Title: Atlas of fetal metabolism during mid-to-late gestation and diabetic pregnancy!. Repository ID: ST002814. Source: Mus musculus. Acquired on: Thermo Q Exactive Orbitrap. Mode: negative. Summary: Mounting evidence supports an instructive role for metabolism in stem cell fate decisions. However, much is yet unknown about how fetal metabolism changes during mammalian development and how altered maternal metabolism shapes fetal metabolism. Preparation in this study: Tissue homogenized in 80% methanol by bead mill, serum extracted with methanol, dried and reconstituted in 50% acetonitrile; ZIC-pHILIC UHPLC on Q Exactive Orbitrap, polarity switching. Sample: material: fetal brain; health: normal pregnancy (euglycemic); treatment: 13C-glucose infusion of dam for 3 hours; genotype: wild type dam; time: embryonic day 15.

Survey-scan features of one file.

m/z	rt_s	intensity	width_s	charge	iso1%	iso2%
429.1503	358	5.7e4	44	-	-	-
336.8978	358	5.5e4	32	-	-	-
180.1279	358	4.5e4	25	-	-	-
177.0395	358	4.4e4	25	-	-	-
212.0224	358	4.3e4	19	-	-	-
114.0580	358	3.6e4	28	-	-	-
317.1109	358	3.4e4	16	-	-	-
118.0680	358	3.2e4	25	-	-	-
334.1013	358	3.2e4	16	-	-	-
406.9014	358	3.2e4	22	-	-	-
114.0372	358	3.2e4	19	-	-	-
255.0344	358	3.1e4	15	-	-	-
205.0817	358	3.0e4	28	-	-	-
114.0713	358	2.9e4	22	-	-	-
215.0917	358	2.7e4	69	-	-	-
313.0035	358	2.4e4	35	-	-	-
342.1332	358	2.2e4	25	-	-	-
276.0540	358	2.2e4	19	-	-	-
310.1290	358	2.2e4	38	-	-	-
154.0609	358	2.1e4	34	-	-	-
116.0162	358	2.1e4	25	-	-	-
602.2408	358	1.8e4	13	-	-	-
250.9859	358	1.8e4	35	-	-	-
114.0612	358	1.6e4	19	-	-	-
179.0340	358	1.6e4	19	-	-	-
116.9271	361	1.0e5	19	-	-	-
399.0957	361	9.0e4	19	-	-	-
305.0620	361	8.4e4	19	-	-	-
114.0684	361	8.4e4	28	-	-	-
361.1398	361	8.1e4	15	-	-	-
184.0603	361	7.4e4	132	-	-	-
312.1194	361	7.1e4	19	-	-	-
594.2090	361	7.0e4	16	-	-	-
333.0115	361	5.2e4	19	-	-	-
351.0731	361	4.4e4	22	-	-	-
282.0838	361	4.3e4	22	-	-	-
586.1773	361	4.0e4	12	-	-	-
218.0298	361	3.9e4	28	-	-	-
235.9529	361	3.9e4	22	-	-	-
166.0168	361	3.7e4	22	-	-	-
223.0715	361	3.6e4	22	-	-	-
323.0723	361	3.4e4	19	-	-	-
392.0582	361	3.4e4	12	-	-	-
217.1183	361	2.9e4	19	-	-	-
414.0703	361	2.9e4	12	-	-	-
432.0079	361	2.8e4	12	-	-	-
144.0653	361	2.7e4	60	-	-	-
156.0767	361	2.5e4	12	-	-	-
201.0868	361	2.3e4	28	-	-	-
411.0889	361	2.2e4	19	-	-	-
181.0623	361	2.1e4	22	-	-	-
311.1145	361	2.1e4	12	-	-	-
118.0213	361	2.1e4	41	-	-	-
236.0234	361	2.0e4	22	-	-	-
421.0772	361	1.9e4	12	-	-	-
370.0682	361	1.8e4	12	-	-	-
94.9823	361	1.6e4	47	-	-	-
199.0967	361	1.2e4	35	-	-	-
354.0823	364	1.7e5	25	1	17	-
252.1083	364	1.4e5	22	-	-	-
544.2264	364	8.2e4	15	-	-	-
114.0670	364	6.5e4	15	-	-	-
229.0473	364	6.3e4	22	-	-	-
180.0014	364	6.1e4	22	-	-	-
145.0605	364	5.4e4	28	-	-	-
226.0382	364	4.8e4	25	-	-	-
371.1088	364	4.8e4	22	-	-	-
218.0215	364	4.7e4	22	-	-	-
277.0858	364	4.3e4	22	-	-	-
332.1345	364	4.2e4	15	-	-	-
191.0454	364	3.8e4	41	-	-	-
163.0388	364	3.8e4	22	-	-	-
180.0579	364	3.6e4	34	-	-	-
114.0183	364	3.6e4	47	-	-	-
216.0866	364	3.0e4	31	-	-	-
132.0653	364	3.0e4	34	-	-	-
174.0762	364	1.9e4	44	-	-	-
377.1556	364	1.8e4	25	-	-	-
243.0867	364	1.6e4	50	-	-	-
86.0233	364	1.5e4	28	-	-	-
72.9917	364	1.5e4	44	-	-	-
132.0289	367	1.4e5	28	-	-	-
295.0835	367	1.4e5	15	-	-	-
334.9907	367	1.3e5	22	1	14	-
239.0029	367	1.3e5	22	-	-	-
159.0762	367	1.2e5	22	-	-	-
134.9866	367	1.1e5	22	-	-	-
182.8966	367	1.1e5	63	-	-	-
522.2442	367	1.1e5	15	-	-	-
308.9945	367	1.0e5	38	-	-	-
182.9957	367	8.9e4	25	-	-	-
316.9802	367	8.1e4	18	-	-	-
135.0714	367	6.5e4	25	-	-	-
135.0232	367	6.4e4	28	-	-	-
369.0978	367	6.3e4	18	-	-	-
135.0443	367	5.8e4	15	-	-	-
141.0656	367	5.0e4	25	-	-	-
552.2585	367	4.9e4	22	-	-	-
180.0390	367	4.6e4	22	-	-	-
167.0121	367	4.3e4	28	-	-	-
